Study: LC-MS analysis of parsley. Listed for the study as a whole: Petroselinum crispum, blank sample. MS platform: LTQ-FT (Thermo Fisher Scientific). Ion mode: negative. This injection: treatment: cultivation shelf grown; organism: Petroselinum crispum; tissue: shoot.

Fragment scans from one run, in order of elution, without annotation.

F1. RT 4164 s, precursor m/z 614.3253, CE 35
> 211.2532	4
> 243.1722	5
> 295.3417	4
> 316.8812	5
> 377.3626	6
> 431.3969	3
> 447.3529	6
> 449.3541	6
> 551.2700	5
> 568.3248	7
> 569.8968	5
> 570.6982	4
> 595.4802	100
> 596.4271	70

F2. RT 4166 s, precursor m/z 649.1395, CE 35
> 325.7778	3
> 401.1469	4
> 447.5248	2
> 523.3140	2
> 586.3671	6
> 595.5588	10
> 605.2997	100
> 613.2432	6
> 628.0770	10
> 631.0352	7
> 632.9568	2

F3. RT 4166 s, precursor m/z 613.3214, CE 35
> 349.3380	3
> 359.3420	4
> 401.3503	2
> 419.4114	4
> 431.4688	2
> 433.2254	2
> 447.2689	4
> 449.3925	2
> 551.3312	2
> 569.3644	5
> 595.4586	100

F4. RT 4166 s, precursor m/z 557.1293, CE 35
> 471.2863	4
> 513.2504	100
> 538.6616	2

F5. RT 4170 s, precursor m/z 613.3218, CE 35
> 211.2107	8
> 317.0198	4
> 359.3257	5
> 401.2138	2
> 429.4931	3
> 447.2104	3
> 449.3356	2
> 451.3865	2
> 562.2535	3
> 569.2632	7
> 581.4327	2
> 595.4937	100

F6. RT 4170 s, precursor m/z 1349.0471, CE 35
> 611.4155	82
> 949.6086	97
> 1163.9230	100

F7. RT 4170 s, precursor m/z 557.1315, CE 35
> 275.1403	3
> 349.2922	6
> 461.1459	4
> 499.2822	2
> 511.6220	2
> 513.2826	100
> 539.4727	3

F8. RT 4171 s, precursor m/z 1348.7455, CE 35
> 1230.4709	100
> 1286.7163	68
> 1330.9832	62

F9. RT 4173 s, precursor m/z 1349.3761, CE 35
> 703.1677	100
> 1330.9718	47
> 1334.9272	21

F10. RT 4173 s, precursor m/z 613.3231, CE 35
> 211.1897	2
> 242.9353	2
> 359.2019	3
> 419.1880	2
> 447.3049	5
> 569.1848	8
> 591.8072	3
> 595.3156	100

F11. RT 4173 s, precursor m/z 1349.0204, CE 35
> 866.4196	100

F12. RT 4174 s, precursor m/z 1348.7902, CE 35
> 993.5029	54
> 1170.9821	100
